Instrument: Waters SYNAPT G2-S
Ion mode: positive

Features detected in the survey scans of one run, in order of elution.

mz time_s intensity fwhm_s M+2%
791.649 852 6.1e2 4 -
885.546 853 6.2e2 11 84
911.728 853 1.4e3 17 -
937.583 853 9.8e2 2 -
840.583 853 6.7e2 5 -
911.560 853 4.5e3 40 -
787.582 853 7.0e2 28 -
651.532 853 5.9e2 15 -
765.644 853 7.3e2 3 -
910.716 853 7.1e2 18 -
761.582 853 5.8e2 6 -
791.561 854 1.2e3 24 -
575.502 854 1.1e3 14 -
885.537 854 6.6e2 2 -
591.533 855 1.2e3 18 -
578.521 855 1.2e3 22 -
570.461 855 6.5e2 8 -
766.653 855 2.3e3 41 -
927.699 855 7.9e2 3 -
367.336 855 7.5e2 9 -
773.530 855 7.0e2 12 -
942.711 855 6.5e2 2 -
883.699 855 6.7e2 4 -
772.616 855 6.3e2 4 -
493.388 855 1.3e3 22 -
738.622 855 6.6e2 7 -
607.557 855 6.4e2 14 -
655.565 856 5.6e3 66 -
605.549 856 5.2e3 62 -
790.558 856 2.2e3 30 -
604.600 856 6.3e2 3 -
927.730 856 1.1e3 3 -
927.531 856 1.1e3 10 -
840.575 856 1.4e3 2 -
933.544 856 1.2e3 27 -
625.364 856 1.1e3 9 -
551.503 856 7.5e2 9 -
580.537 856 6.0e2 20 -
814.559 856 1.3e3 20 29
765.638 856 8.5e2 7 -
764.638 858 1.6e3 17 -
383.330 858 2.2e3 55 -
430.388 858 9.0e2 8 -
797.631 858 7.0e2 11 -
628.605 858 8.6e2 10 -
937.582 858 8.4e2 4 -
941.703 858 7.8e2 8 -
643.562 858 7.5e2 5 -
840.562 858 7.0e2 3 -
794.681 858 6.1e2 12 -
927.719 858 1.7e3 10 -
930.742 858 1.2e3 8 -
607.353 858 9.6e2 7 -
934.545 858 7.0e2 3 -
814.553 860 1.0e3 5 -
591.539 860 7.8e2 4 -
929.746 861 1.1e3 5 -
885.545 861 6.7e2 8 -
725.508 861 6.3e2 4 -
797.622 862 6.1e2 6 -
767.659 862 7.5e2 8 -
957.691 862 6.4e2 5 -
925.695 862 8.5e2 5 -
955.755 862 7.0e2 2 -
885.713 862 6.7e2 8 -
617.551 862 6.6e2 1 -
815.556 862 6.4e2 2 -
909.714 863 9.2e2 12 -
628.597 863 6.0e2 3 -
967.711 863 6.7e2 2 -
929.733 863 1.3e3 5 -
766.660 863 1.0e3 3 -
628.539 863 9.7e2 10 -
578.525 864 9.0e2 3 -
912.732 864 8.0e2 6 -
943.715 864 6.5e2 5 -
945.714 864 6.2e2 4 -
925.713 864 6.2e2 7 -
790.659 864 8.8e2 2 -
943.702 864 7.7e2 2 -
575.503 865 6.7e2 10 -
793.673 865 5.9e2 6 -
957.686 865 6.3e2 2 -
927.691 865 7.0e2 2 -
840.566 866 6.4e2 4 -
493.384 866 5.9e2 2 -
772.616 866 6.8e2 4 -
669.542 866 8.3e2 3 -
929.744 866 8.0e2 5 -
685.517 866 7.5e2 8 -
787.581 866 6.9e2 8 -
365.277 867 8.5e2 5 -
688.154 868 9.4e2 4 -
111.092 870 5.9e2 9 -
517.694 870 9.2e2 4 -
98.976 870 3.7e3 8 -
529.660 870 7.3e2 3 -
510.687 871 5.8e3 7 -
517.691 871 1.2e3 4 -
1020.366 872 7.7e3 7 -
511.188 872 2.6e3 6 -
1034.375 872 8.8e2 7 -
384.564 873 3.1e3 8 -
308.090 873 6.1e2 4 -
836.148 874 1.5e3 7 -
768.121 875 1.9e4 6 13
159.059 875 1.5e3 5 -
790.102 876 3.6e3 5 -
428.036 876 3.2e3 9 -
261.126 876 1.4e3 6 -
136.062 876 8.8e2 6 -
380.118 876 2.3e3 6 -
812.084 876 1.3e3 5 -
508.002 876 1.2e3 7 -
1155.161 877 1.3e3 2 -
1114.552 877 1.3e3 2 -
759.230 878 3.7e3 5 -
366.139 878 1.6e3 4 -
204.087 878 1.8e3 4 -
510.687 897 7.4e2 2 -
